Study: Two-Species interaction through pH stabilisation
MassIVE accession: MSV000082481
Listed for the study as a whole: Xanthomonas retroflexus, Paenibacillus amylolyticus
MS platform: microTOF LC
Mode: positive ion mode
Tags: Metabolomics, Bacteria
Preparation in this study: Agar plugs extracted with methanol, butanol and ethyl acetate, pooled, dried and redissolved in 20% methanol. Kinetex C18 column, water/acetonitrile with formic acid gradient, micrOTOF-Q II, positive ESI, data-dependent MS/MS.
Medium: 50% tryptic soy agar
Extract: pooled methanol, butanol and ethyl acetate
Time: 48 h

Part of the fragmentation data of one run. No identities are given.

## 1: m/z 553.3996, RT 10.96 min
│ Peak │ m/z │ Rel. Int. │
│ 1 │ 369.2088 │ 440 │
│ 2 │ 550.6281 │ 503 │
│ 3 │ 551.3745 │ 999 │

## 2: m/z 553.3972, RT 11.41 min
│ Peak │ m/z │ Rel. Int. │
│ 1 │ 263.2108 │ 60 │
│ 2 │ 264.2132 │ 10 │
│ 3 │ 312.1826 │ 31 │
│ 4 │ 313.1895 │ 999 │
│ 5 │ 314.1929 │ 176 │
│ 6 │ 315.1879 │ 36 │

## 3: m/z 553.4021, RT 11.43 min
│ Peak │ m/z │ Rel. Int. │
│ 1 │ 263.2105 │ 71 │
│ 2 │ 312.1797 │ 28 │
│ 3 │ 313.1905 │ 999 │
│ 4 │ 314.1941 │ 138 │
│ 5 │ 315.1913 │ 39 │
│ 6 │ 550.6319 │ 13 │
│ 7 │ 551.6306 │ 15 │

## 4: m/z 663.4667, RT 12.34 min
│ Peak │ m/z │ Rel. Int. │
│ 1 │ 327.0872 │ 94 │
│ 2 │ 383.1442 │ 185 │
│ 3 │ 439.2060 │ 489 │
│ 4 │ 440.2142 │ 104 │
│ 5 │ 495.2697 │ 999 │
│ 6 │ 496.2698 │ 400 │
│ 7 │ 497.2749 │ 43 │
│ 8 │ 551.3283 │ 604 │
│ 9 │ 552.3350 │ 206 │
│ 10 │ 553.3408 │ 46 │
│ 11 │ 607.3928 │ 167 │
│ 12 │ 608.3885 │ 77 │

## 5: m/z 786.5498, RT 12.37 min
│ Peak │ m/z │ Rel. Int. │
│ 1 │ 123.1123 │ 110 │
│ 2 │ 124.1078 │ 999 │
│ 3 │ 125.1057 │ 92 │
│ 4 │ 439.2061 │ 107 │
│ 5 │ 440.2090 │ 54 │
│ 6 │ 495.2667 │ 310 │
│ 7 │ 496.2672 │ 109 │
│ 8 │ 551.3237 │ 355 │
│ 9 │ 552.3326 │ 101 │
│ 10 │ 607.3907 │ 271 │
│ 11 │ 608.3994 │ 123 │
│ 12 │ 609.3907 │ 35 │
│ 13 │ 663.4474 │ 88 │

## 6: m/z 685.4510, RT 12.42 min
│ Peak │ m/z │ Rel. Int. │
│ 1 │ 552.3360 │ 999 │

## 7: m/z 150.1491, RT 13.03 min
│ Peak │ m/z │ Rel. Int. │
│ 1 │ 120.1005 │ 90 │
│ 2 │ 134.1158 │ 518 │
│ 3 │ 135.1244 │ 999 │
│ 4 │ 136.1263 │ 102 │
│ 5 │ 150.1462 │ 297 │

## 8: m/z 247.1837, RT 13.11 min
│ Peak │ m/z │ Rel. Int. │
│ 1 │ 107.0804 │ 121 │
│ 2 │ 124.1083 │ 999 │
│ 3 │ 125.1077 │ 88 │
│ 4 │ 148.1049 │ 415 │
│ 5 │ 149.1091 │ 50 │
│ 6 │ 165.1280 │ 153 │

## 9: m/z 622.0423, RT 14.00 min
│ Peak │ m/z │ Rel. Int. │
│ 1 │ 126.0126 │ 15 │
│ 2 │ 267.9584 │ 14 │
│ 3 │ 269.9506 │ 16 │
│ 4 │ 274.9487 │ 12 │
│ 5 │ 287.9636 │ 15 │
│ 6 │ 289.9586 │ 18 │
│ 7 │ 290.9430 │ 14 │
│ 8 │ 329.9712 │ 12 │
│ 9 │ 331.9675 │ 34 │
│ 10 │ 351.9764 │ 25 │
│ 11 │ 373.9782 │ 16 │
│ 12 │ 393.9844 │ 52 │
│ 13 │ 413.9918 │ 24 │
│ 14 │ 415.9849 │ 30 │
│ 15 │ 455.9964 │ 41 │
│ 16 │ 476.0035 │ 49 │
│ 17 │ 477.9988 │ 59 │
│ 18 │ 478.9926 │ 11 │
│ 19 │ 540.0168 │ 200 │
│ 20 │ 541.0185 │ 24 │
│ 21 │ 558.0286 │ 56 │
│ 22 │ 622.0425 │ 999 │
